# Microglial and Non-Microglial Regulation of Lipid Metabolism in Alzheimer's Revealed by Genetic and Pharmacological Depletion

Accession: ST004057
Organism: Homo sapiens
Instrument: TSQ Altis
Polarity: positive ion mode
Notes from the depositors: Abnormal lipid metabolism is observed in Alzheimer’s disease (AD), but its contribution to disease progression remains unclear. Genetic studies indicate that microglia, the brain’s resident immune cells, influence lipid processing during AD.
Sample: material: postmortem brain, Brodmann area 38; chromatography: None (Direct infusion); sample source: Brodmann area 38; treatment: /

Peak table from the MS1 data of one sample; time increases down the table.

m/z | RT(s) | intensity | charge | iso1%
623.4 | 46 | 2.1e6 | - | -
505.3 | 46 | 1.7e6 | - | -
955.7 | 46 | 6.1e5 | - | -
961.7 | 46 | 5.1e5 | - | -
969.5 | 46 | 4.9e5 | - | -
958.6 | 46 | 4.2e5 | 1 | 88
985.7 | 46 | 4.1e5 | 1 | 90
973.7 | 46 | 4.0e5 | - | -
998.7 | 46 | 3.8e5 | 1 | 96
960.7 | 46 | 3.7e5 | - | -
964.6 | 46 | 3.4e5 | - | -
992.7 | 46 | 3.4e5 | - | -
966.6 | 46 | 3.1e5 | - | -
991.6 | 46 | 3.0e5 | - | -
995.6 | 46 | 2.5e5 | - | -
525.4 | 47 | 7.2e6 | 1 | 51
501.4 | 47 | 6.0e6 | 1 | 49
506.3 | 47 | 5.4e6 | - | -
569.5 | 47 | 4.9e6 | - | -
507.3 | 47 | 3.1e6 | - | -
503.3 | 47 | 2.6e6 | 1 | 49
515.3 | 47 | 2.3e6 | - | -
532.4 | 47 | 1.9e6 | - | -
539.4 | 47 | 1.9e6 | - | -
518.3 | 47 | 1.8e6 | - | -
519.3 | 47 | 1.7e6 | - | -
535.3 | 47 | 1.6e6 | - | -
522.3 | 47 | 1.6e6 | - | -
511.3 | 47 | 1.6e6 | - | -
500.4 | 47 | 1.6e6 | - | -
760.6 | 49 | 3.9e6 | - | -
710.9 | 49 | 2.4e5 | - | -
821.7 | 53 | 4.9e5 | - | -
827.8 | 53 | 3.5e5 | - | -
843.7 | 53 | 3.2e5 | - | -
823.7 | 53 | 3.1e5 | - | -
558.9 | 53 | 2.1e5 | - | -
915.1 | 54 | 3.3e5 | - | -
585.1 | 54 | 3.0e5 | - | -
661.8 | 54 | 2.8e5 | - | -
673.0 | 54 | 2.7e5 | - | -
918.0 | 54 | 2.3e5 | - | -
637.5 | 54 | 2.3e5 | - | -
919.8 | 54 | 2.2e5 | - | -
884.7 | 55 | 2.8e5 | - | -
616.8 | 55 | 2.8e5 | - | -
598.7 | 55 | 2.7e5 | - | -
806.2 | 55 | 2.7e5 | - | -
582.8 | 55 | 2.6e5 | - | -
614.1 | 55 | 2.6e5 | - | -
874.3 | 55 | 2.5e5 | - | -
867.7 | 55 | 2.2e5 | - | -
912.0 | 55 | 2.2e5 | - | -
989.0 | 55 | 2.2e5 | - | -
617.3 | 56 | 3.4e5 | - | -
677.2 | 56 | 3.3e5 | - | -
666.6 | 56 | 3.1e5 | - | -
688.7 | 56 | 2.8e5 | - | -
825.2 | 56 | 2.6e5 | - | -
824.2 | 56 | 2.6e5 | - | -
615.9 | 56 | 2.5e5 | - | -
891.1 | 56 | 2.3e5 | - | -
576.1 | 56 | 2.3e5 | - | -
636.9 | 56 | 2.2e5 | - | -
509.3 | 57 | 8.1e5 | 1 | 37
717.5 | 57 | 5.7e5 | - | -
728.2 | 57 | 2.9e5 | - | -
898.2 | 57 | 2.9e5 | - | -
630.1 | 57 | 2.7e5 | - | -
698.6 | 58 | 7.7e5 | - | -
862.7 | 58 | 4.5e5 | - | -
772.1 | 58 | 4.1e5 | - | -
876.5 | 58 | 2.6e5 | - | -
920.7 | 58 | 2.3e5 | - | -
901.3 | 58 | 2.2e5 | - | -
649.3 | 59 | 7.3e5 | - | -
724.2 | 59 | 6.0e5 | - | -
648.6 | 59 | 4.2e5 | - | -
679.1 | 59 | 4.2e5 | - | -
979.0 | 59 | 3.7e5 | - | -
825.7 | 59 | 2.9e5 | - | -
862.2 | 59 | 2.7e5 | - | -
845.0 | 59 | 2.6e5 | - | -
866.9 | 59 | 2.5e5 | - | -
688.0 | 59 | 2.4e5 | - | -
730.0 | 59 | 2.4e5 | - | -
914.2 | 59 | 2.4e5 | - | -
990.9 | 59 | 2.4e5 | - | -
919.4 | 59 | 2.2e5 | - | -
923.7 | 59 | 2.1e5 | - | -
915.8 | 60 | 7.2e5 | - | -
828.4 | 60 | 2.8e5 | - | -
640.6 | 60 | 2.7e5 | - | -
831.0 | 60 | 2.7e5 | - | -
678.4 | 60 | 2.5e5 | - | -
830.3 | 60 | 2.5e5 | - | -
638.7 | 60 | 2.5e5 | - | -
967.1 | 60 | 2.3e5 | - | -
749.0 | 301 | 2.7e5 | - | -
869.5 | 301 | 2.2e5 | - | -
